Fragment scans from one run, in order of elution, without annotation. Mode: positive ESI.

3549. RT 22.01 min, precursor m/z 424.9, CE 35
338.2 510
405.9 999
406.6 828

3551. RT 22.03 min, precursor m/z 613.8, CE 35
455.4 815
480.6 906
532.7 999

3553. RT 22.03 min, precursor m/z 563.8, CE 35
312.7 999

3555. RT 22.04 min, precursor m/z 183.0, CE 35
105.0 21
141.8 999

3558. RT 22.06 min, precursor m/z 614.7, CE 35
283.5 689
309.2 771
369.2 999
555.3 967

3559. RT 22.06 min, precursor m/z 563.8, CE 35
233.1 121
255.3 182
358.5 121
546.1 55
549.1 999

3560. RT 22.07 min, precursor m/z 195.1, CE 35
88.9 70
107.0 26
132.9 173
138.0 999
138.8 90
153.8 31
174.1 31
177.1 147

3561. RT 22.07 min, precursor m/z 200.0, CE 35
94.8 27
129.2 149
158.9 999
164.0 72
180.4 59
182.1 43

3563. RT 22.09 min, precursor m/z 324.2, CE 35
151.2 29
184.9 22
268.3 292
269.2 999
279.9 35
303.5 68

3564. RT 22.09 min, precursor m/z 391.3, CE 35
148.9 188
166.8 147
168.1 258
260.6 882
261.8 999
346.0 369

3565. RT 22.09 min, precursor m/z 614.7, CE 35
571.6 999

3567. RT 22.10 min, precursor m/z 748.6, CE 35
297.1 676
739.1 999

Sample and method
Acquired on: LTQ-FT (Thermo Fisher Scientific)
Sample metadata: blank injection
Data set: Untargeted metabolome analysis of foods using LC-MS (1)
